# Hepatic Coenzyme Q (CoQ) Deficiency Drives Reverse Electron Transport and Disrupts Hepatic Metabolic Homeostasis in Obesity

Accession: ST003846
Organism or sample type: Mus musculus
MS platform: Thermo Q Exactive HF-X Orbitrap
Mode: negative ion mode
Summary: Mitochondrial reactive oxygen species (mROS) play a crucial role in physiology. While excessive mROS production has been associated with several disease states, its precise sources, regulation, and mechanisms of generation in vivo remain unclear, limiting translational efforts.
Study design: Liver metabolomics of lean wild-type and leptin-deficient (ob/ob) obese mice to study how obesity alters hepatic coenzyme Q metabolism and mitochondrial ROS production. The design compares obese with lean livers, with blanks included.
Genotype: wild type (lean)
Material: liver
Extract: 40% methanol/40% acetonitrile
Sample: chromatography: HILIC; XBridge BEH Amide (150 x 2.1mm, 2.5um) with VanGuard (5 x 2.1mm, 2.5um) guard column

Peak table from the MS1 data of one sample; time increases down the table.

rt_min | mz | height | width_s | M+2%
1.95 | 158.911 | 1.7e5 | 6 | -
1.95 | 114.921 | 1.1e5 | 21 | -
1.95 | 114.920 | 7.3e4 | 21 | -
1.95 | 117.019 | 4.4e4 | 5 | -
1.95 | 98.907 | 4.4e4 | 7 | -
1.95 | 596.288 | 4.1e4 | 10 | -
1.95 | 139.916 | 2.3e4 | 15 | -
1.95 | 203.023 | 2.0e4 | 53 | -
1.97 | 599.321 | 2.1e5 | 6 | -
1.97 | 125.036 | 1.9e5 | 5 | -
1.97 | 301.104 | 1.5e5 | 5 | -
1.97 | 151.051 | 1.2e5 | 5 | -
1.97 | 264.043 | 6.0e4 | 5 | -
1.97 | 180.034 | 4.4e4 | 6 | -
1.97 | 189.004 | 4.3e4 | 5 | -
1.97 | 142.856 | 2.9e4 | 6 | -
1.97 | 205.835 | 2.7e4 | 21 | -
1.97 | 203.837 | 2.1e4 | 7 | -
1.97 | 146.853 | 1.9e4 | 5 | -
1.99 | 158.870 | 1.7e5 | 8 | -
1.99 | 156.872 | 1.3e5 | 8 | -
1.99 | 311.698 | 7.6e4 | 9 | -
1.99 | 160.868 | 5.4e4 | 6 | -
1.99 | 595.289 | 5.1e4 | 5 | -
1.99 | 144.855 | 3.7e4 | 9 | -
1.99 | 315.694 | 3.0e4 | 5 | -
1.99 | 183.865 | 2.6e4 | 7 | -
1.99 | 181.867 | 2.2e4 | 9 | -
2.01 | 142.917 | 1.9e5 | 6 | -
2.01 | 140.920 | 1.8e5 | 6 | -
2.01 | 291.793 | 1.6e5 | 7 | -
2.01 | 272.944 | 1.5e5 | 6 | -
2.01 | 171.848 | 1.3e5 | 7 | -
2.01 | 293.791 | 1.0e5 | 7 | -
2.01 | 289.795 | 9.3e4 | 7 | -
2.01 | 409.237 | 9.0e4 | 6 | -
2.01 | 201.822 | 8.6e4 | 8 | -
2.01 | 313.696 | 7.9e4 | 6 | -
2.01 | 271.960 | 5.0e4 | 6 | -
2.01 | 252.936 | 4.4e4 | 4 | -
2.01 | 210.008 | 3.9e4 | 7 | -
2.01 | 309.700 | 2.9e4 | 5 | -
2.01 | 257.176 | 2.5e4 | 15 | -
2.01 | 597.305 | 2.5e4 | 6 | -
2.01 | 871.695 | 2.3e4 | 19 | -
2.03 | 301.121 | 5.6e4 | 4 | -
2.03 | 228.161 | 1.9e4 | 13 | -
2.06 | 206.083 | 1.1e5 | 7 | -
2.06 | 174.017 | 6.0e4 | 6 | -
2.06 | 571.289 | 5.6e4 | 5 | -
2.06 | 365.234 | 3.2e4 | 8 | -
2.06 | 347.187 | 1.8e4 | 12 | -
2.08 | 229.058 | 5.8e4 | 7 | -
2.10 | 143.916 | 8.7e4 | 24 | -
2.10 | 160.908 | 7.3e4 | 21 | -
2.10 | 140.987 | 5.2e4 | 5 | -
2.10 | 134.837 | 3.2e4 | 11 | -
2.10 | 96.978 | 2.7e4 | 33 | -
2.10 | 202.109 | 2.6e4 | 12 | -
2.10 | 346.929 | 2.3e4 | 31 | -
2.10 | 189.113 | 2.0e4 | 5 | -
2.10 | 100.986 | 1.8e4 | 33 | -
2.13 | 99.007 | 2.0e5 | 24 | -
2.13 | 154.948 | 1.3e5 | 21 | -
2.13 | 256.996 | 1.2e5 | 35 | -
2.13 | 179.919 | 1.2e5 | 33 | -
2.13 | 381.010 | 9.6e4 | 36 | -
2.13 | 305.023 | 7.9e4 | 36 | -
2.13 | 143.021 | 7.9e4 | 49 | -
2.13 | 338.999 | 7.5e4 | 32 | -
2.13 | 204.971 | 6.9e4 | 19 | -
2.13 | 132.982 | 6.6e4 | 37 | -
2.13 | 173.958 | 5.6e4 | 25 | -
2.13 | 137.918 | 5.3e4 | 13 | -
2.13 | 196.995 | 5.1e4 | 25 | -
2.13 | 181.917 | 5.0e4 | 12 | -
2.13 | 192.067 | 4.8e4 | 10 | -
2.13 | 182.922 | 4.6e4 | 13 | -
2.13 | 141.047 | 4.5e4 | 16 | -
2.13 | 99.926 | 4.2e4 | 21 | -
2.13 | 414.054 | 3.8e4 | 5 | -
2.13 | 421.002 | 3.7e4 | 31 | -
2.13 | 270.943 | 3.7e4 | 15 | -
2.13 | 240.964 | 3.7e4 | 32 | -
2.13 | 232.979 | 3.6e4 | 28 | -
2.13 | 132.896 | 3.3e4 | 16 | -
2.13 | 114.934 | 3.2e4 | 25 | -
2.13 | 463.013 | 3.2e4 | 31 | -
2.13 | 362.960 | 3.2e4 | 16 | -
2.13 | 345.016 | 3.0e4 | 30 | -
2.13 | 174.955 | 3.0e4 | 24 | -
2.13 | 96.976 | 2.9e4 | 21 | -
2.13 | 332.982 | 2.6e4 | 37 | -
2.13 | 139.916 | 2.3e4 | 8 | -
2.13 | 141.078 | 1.8e4 | 23 | -
2.15 | 223.020 | 2.0e5 | 40 | -
2.15 | 271.888 | 1.9e5 | 23 | 20
2.15 | 230.767 | 1.8e5 | 9 | -
2.15 | 234.762 | 1.8e5 | 9 | -
2.15 | 76.970 | 1.4e5 | 33 | -
